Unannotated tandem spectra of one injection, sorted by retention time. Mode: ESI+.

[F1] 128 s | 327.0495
S (50-100%): 201.0179; 219.0281
M (15-50%): 164.9981; 183.0077
W (0-15%): 84.9586; 110.0705; 110.9741; 202.0192; 211.0018; 220.0318; 229.0131; 237.0388; 247.0204; 265.0803

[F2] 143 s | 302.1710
S (50-100%): 215.1386
M (15-50%): 70.0675; 157.0967; 255.1721
W (0-15%): 84.0822; 86.0977; 110.0745; 124.0750; 127.0486; 139.0878; 142.1209; 185.0933; 216.1413; 300.1895

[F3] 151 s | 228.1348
S (50-100%): 110.0720
M (15-50%): 166.0972
W (0-15%): 70.0678; 72.0834; 83.0615; 84.0829; 93.0462; 111.0754; 133.0312; 142.1229; 164.1184; 166.0619; 187.1444; 193.1094

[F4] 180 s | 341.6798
S (50-100%): 110.0720
M (15-50%): 86.0978
W (0-15%): 111.0744; 156.0775; 159.0770; 207.0874; 221.1029; 249.0985; 252.1094; 253.0934; 267.1083; 288.1087; 306.1202; 324.1295

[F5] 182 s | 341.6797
S (50-100%): 110.0717
M (15-50%): 86.0979
W (0-15%): 156.0761; 207.0867; 221.1032; 224.1149; 249.0973; 252.1087; 253.0935; 267.1081; 288.1087; 295.0965; 306.1197; 324.1314

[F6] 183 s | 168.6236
S (50-100%): 110.0716
M (15-50%): 83.0620; 93.0464
W (0-15%): 84.9610; 95.0611; 102.9706; 103.0559; 105.0303; 149.1043; 150.0538; 153.0904

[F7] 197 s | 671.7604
S (50-100%): 86.0979; 200.1028; 201.0876; 217.0815; 218.1133; 219.1333; 245.0767
M (15-50%): 84.0459; 101.0722; 102.0561; 106.0498; 187.0892; 221.0774; 374.1208

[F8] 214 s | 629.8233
S (50-100%): 244.0925
M (15-50%): 86.0979; 199.0710; 216.0976; 226.0821; 311.1714; 357.1768; 561.2742
W (0-15%): 175.1190; 200.1393; 229.1183; 245.0951; 294.1441; 339.1656

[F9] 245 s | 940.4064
S (50-100%): 385.1347; 391.2009; 403.1461; 532.2041; 678.2711; 791.3561; 940.4050
M (15-50%): 276.1345; 302.0971; 373.1909; 377.1815; 550.2126; 679.2751; 792.3564

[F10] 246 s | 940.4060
S (50-100%): 385.1345; 391.2008; 403.1475; 532.2031; 678.2730; 791.3575; 940.4080
M (15-50%): 276.1330; 302.0972; 377.1825; 550.2159; 660.2634; 679.2805; 792.3599

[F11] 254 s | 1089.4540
S (50-100%): 756.2853; 869.3704; 1089.4534
M (15-50%): 495.1756; 592.1846; 609.2181; 711.2655; 728.2872; 739.2576; 757.2858; 852.3457; 870.3770; 1000.4087; 1001.4142

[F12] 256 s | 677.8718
S (50-100%): 120.0819; 233.1641
M (15-50%): 86.0982; 110.0720; 159.0901; 207.1142; 215.1389; 234.1672; 244.0949; 249.1238; 261.1604; 364.1492; 371.1911
W (0-15%): 508.2505

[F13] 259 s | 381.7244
S (50-100%): 120.0813; 233.1645
M (15-50%): 84.0454; 86.0982; 129.0673; 197.1287; 243.1348; 261.1596
W (0-15%): 132.1031; 147.1182; 175.1131; 193.1222; 234.1712; 308.1602

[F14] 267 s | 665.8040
S (50-100%): 136.0762
M (15-50%): 239.1018
W (0-15%): 86.0984; 120.0794; 137.0786; 221.1289; 276.1366; 302.0953; 302.1537; 377.1803; 403.1455; 532.2034; 536.2377; 542.2570

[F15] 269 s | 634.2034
S (50-100%): 536.2348
M (15-50%): 537.2393
W (0-15%): 86.0970; 136.0757; 165.0551; 182.0805; 484.2517; 502.2587; 520.2731; 522.2498; 534.2206; 538.2386; 554.2462; 555.2457

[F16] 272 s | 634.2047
S (50-100%): 536.2364
M (15-50%): 537.2385
W (0-15%): 120.0804; 201.0869; 395.2538; 502.2566; 518.2245; 520.2704; 521.2720; 522.2460; 534.2183; 538.2362; 554.2471; 555.2494

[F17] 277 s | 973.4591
S (50-100%): 86.0973; 217.1350; 245.1311; 245.1863; 345.1046; 729.3103; 729.8115; 785.8514
M (15-50%): 376.2271; 458.1886; 786.3537; 851.3737; 851.8721; 899.3828

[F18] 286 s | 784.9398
S (50-100%): 120.0819; 233.1617; 261.1593
M (15-50%): 86.0975; 146.1177; 234.1643; 371.1935; 374.2430
W (0-15%): 110.0720; 173.1299; 202.0820; 262.1637; 347.1928; 784.9387

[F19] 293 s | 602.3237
S (50-100%): 120.0816; 233.1651
M (15-50%): 86.0985; 261.1598; 413.2697
W (0-15%): 72.0838; 164.9208; 200.1389; 234.1662; 281.1295; 355.2649; 522.7620; 587.7835; 599.4007

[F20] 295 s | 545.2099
S (50-100%): 355.2627; 411.2185; 429.2296; 447.2428; 527.1988; 545.2096
M (15-50%): 356.2656; 409.1808; 412.2252; 429.3030; 430.2321; 509.1848; 528.2004; 543.3228

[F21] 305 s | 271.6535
S (50-100%): 269.0807
M (15-50%): 213.0899; 226.0620; 237.0534; 253.0491; 254.0570; 270.0854
W (0-15%): 118.0417; 181.0640; 197.0596; 198.0664; 206.1150; 224.1233; 227.0652

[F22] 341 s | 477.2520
S (50-100%): 449.2575
M (15-50%): 431.2450; 450.2603
W (0-15%): 133.1008; 135.1166; 175.1465; 187.1473; 395.2245; 413.2366; 414.2393; 432.2505; 450.2041; 451.2592; 467.2690

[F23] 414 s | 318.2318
S (50-100%): 69.0716; 81.0715; 95.0873; 97.1013; 105.0707; 109.1016; 119.0872; 133.0993; 135.1158; 147.1166; 149.1306; 175.1492
M (15-50%): 83.0888; 217.0770

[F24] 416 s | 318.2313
S (50-100%): 69.0716; 83.0884; 93.0713; 95.0864; 105.0704; 109.1011; 119.0857; 121.1009; 135.1186; 146.9963; 161.1321; 207.0576; 259.1225
M (15-50%): 151.1110

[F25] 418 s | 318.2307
S (50-100%): 81.0705; 93.0715; 95.0863; 147.1141
M (15-50%): 83.0858; 105.0720; 107.0865; 109.1022; 110.9755; 119.0858; 133.1002; 161.1353; 217.0687; 232.9399

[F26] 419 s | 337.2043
S (50-100%): 337.2043
M (15-50%): 319.1955
W (0-15%): 97.9686; 105.0707; 109.1012; 123.0437; 222.0791; 225.1620; 271.1241; 320.1955; 335.1865

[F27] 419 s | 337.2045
S (50-100%): 337.2052
M (15-50%): 319.1938
W (0-15%): 91.0543; 110.9763; 121.1020; 135.1164; 149.1319; 158.1032; 179.0244; 257.1098; 259.1301; 320.1978; 325.2051; 335.1866

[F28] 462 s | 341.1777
S (50-100%): 341.1797
W (0-15%): 165.0201; 189.0355; 224.0685

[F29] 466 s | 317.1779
S (50-100%): 317.1782
W (0-15%): 97.9693; 110.9740; 115.9803; 128.9866; 165.0105; 204.0685; 245.1039

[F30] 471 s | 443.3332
S (50-100%): 443.3337
M (15-50%): 151.0754
W (0-15%): 121.1007; 136.0753; 137.1325; 149.0948; 152.0787; 163.1510; 191.1054; 425.3400

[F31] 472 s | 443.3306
S (50-100%): 443.3326
M (15-50%): 151.0757
W (0-15%): 135.1140; 147.1158; 152.0772; 163.1454; 189.1636; 203.1822; 215.1768

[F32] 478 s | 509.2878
S (50-100%): 509.2863
W (0-15%): 257.0785

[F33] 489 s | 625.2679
S (50-100%): 622.0280
M (15-50%): 623.0309
W (0-15%): 393.9683; 455.9876; 475.9934; 477.9877; 538.2584; 540.0052; 541.0069; 558.0175; 625.2637

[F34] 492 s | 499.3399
S (50-100%): 499.3398
M (15-50%): 372.2162
W (0-15%): 218.1184; 242.1176; 283.1773; 373.2186; 497.3522

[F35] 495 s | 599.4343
S (50-100%): 337.2047
M (15-50%): 319.1935; 338.2082; 355.2153
W (0-15%): 279.2314; 320.1970; 339.2082; 356.2187

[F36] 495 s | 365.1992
S (50-100%): 337.2046
M (15-50%): 319.1926
W (0-15%): 320.1995; 337.1561; 338.2089; 355.2116

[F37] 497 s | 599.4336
S (50-100%): 337.2044
M (15-50%): 319.1962; 338.2074
W (0-15%): 279.2316; 320.1981; 339.2097; 355.2158; 356.2195

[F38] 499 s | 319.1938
S (50-100%): 319.1925
M (15-50%): 115.9774; 257.1122

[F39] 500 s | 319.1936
S (50-100%): 319.1950
M (15-50%): 128.9855

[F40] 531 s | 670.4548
S (50-100%): 670.4574
W (0-15%): 117.0885; 186.1271

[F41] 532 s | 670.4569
S (50-100%): 670.4559
W (0-15%): 117.0911; 447.2943; 507.9390

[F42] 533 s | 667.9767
S (50-100%): 115.0793; 175.1317; 665.4512

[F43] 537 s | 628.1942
S (50-100%): 223.0632; 299.0616; 355.0698
M (15-50%): 225.0427; 285.0085; 300.0612; 356.0689; 357.0666; 359.0278; 371.0995
W (0-15%): 224.0636; 281.0518; 286.0096; 429.0882

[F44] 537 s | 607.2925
S (50-100%): 607.2907
M (15-50%): 547.2691
W (0-15%): 87.0450; 145.0844; 223.0633; 285.0135; 299.0577; 355.0708; 371.1017; 462.2285; 548.2748; 604.4055; 605.3967; 605.4717

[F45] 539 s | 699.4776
S (50-100%): 699.4785
W (0-15%): 87.0459; 115.0772; 117.0907; 175.1310; 306.2768; 389.2524; 438.2891; 447.2940; 496.3239; 505.3310; 563.3771; 621.4133

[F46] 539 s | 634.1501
S (50-100%): 358.0655; 634.1508
M (15-50%): 223.0631; 224.0652; 225.0574; 287.0043; 299.0619; 300.0609; 301.0586; 355.0708; 356.0695; 357.0699; 359.0681; 373.1050

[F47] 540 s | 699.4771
S (50-100%): 699.4788
W (0-15%): 117.0914; 175.1323; 233.1720; 306.2812; 371.2487; 380.2538; 389.2477; 438.2893; 447.2896; 467.3157; 505.3342; 621.4261; 679.4528

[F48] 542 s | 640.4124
S (50-100%): 640.4099
W (0-15%): 87.0455; 203.1258; 399.2357; 617.4082; 617.9091

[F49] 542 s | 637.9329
S (50-100%): 87.0448; 617.4076
M (15-50%): 117.0903; 203.1259; 617.9132; 635.1526; 635.3644

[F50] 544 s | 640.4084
S (50-100%): 640.4113
W (0-15%): 87.0451; 311.2978; 475.2952; 617.9171; 618.4081

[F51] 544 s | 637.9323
S (50-100%): 87.0430; 203.1283; 617.4064
M (15-50%): 309.2782; 635.1471

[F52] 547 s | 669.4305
S (50-100%): 669.4322
W (0-15%): 87.0450; 646.4235; 646.9332; 647.4428; 667.4279

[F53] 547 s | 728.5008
S (50-100%): 728.4995
W (0-15%): 117.0900; 175.1335; 233.1759; 389.2404; 447.2881; 724.8213; 725.1577; 725.4989; 725.8088; 726.1573; 726.5016

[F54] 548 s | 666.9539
S (50-100%): 87.0446; 646.4246; 663.4351; 664.4478
M (15-50%): 157.1177; 203.1266; 665.4220

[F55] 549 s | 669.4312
S (50-100%): 669.4316
W (0-15%): 87.0454; 417.2508; 646.4266; 646.9328; 647.4315

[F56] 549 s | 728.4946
S (50-100%): 728.4995
W (0-15%): 117.0898; 157.1005; 175.1332; 331.2081; 389.2500; 505.3361; 724.8321; 725.1420; 725.4836; 725.8368; 726.1713; 726.4982

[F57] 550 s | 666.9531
S (50-100%): 87.0456
M (15-50%): 646.4246; 646.9277
W (0-15%): 203.1309; 417.2426; 647.4296; 663.4487; 664.0988; 664.4378

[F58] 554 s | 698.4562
S (50-100%): 698.4523
W (0-15%): 87.0456; 203.1242; 223.0658; 261.1688; 285.0132; 299.0607; 355.0723; 359.0286; 360.0244; 409.2688; 438.2839; 675.4404; 675.9531

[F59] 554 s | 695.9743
S (50-100%): 87.0456; 203.1268; 675.4594
M (15-50%): 117.0925; 157.1225; 496.3362; 675.9507; 693.4824

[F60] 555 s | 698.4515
S (50-100%): 698.4519
M (15-50%): 355.0699
W (0-15%): 87.0451; 223.0631; 225.0451; 281.0514; 285.0107; 299.0612; 356.0665; 359.0278; 371.1000; 429.0877; 675.4462; 675.9526

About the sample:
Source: Mus musculus
Instrument: maXis
Preparation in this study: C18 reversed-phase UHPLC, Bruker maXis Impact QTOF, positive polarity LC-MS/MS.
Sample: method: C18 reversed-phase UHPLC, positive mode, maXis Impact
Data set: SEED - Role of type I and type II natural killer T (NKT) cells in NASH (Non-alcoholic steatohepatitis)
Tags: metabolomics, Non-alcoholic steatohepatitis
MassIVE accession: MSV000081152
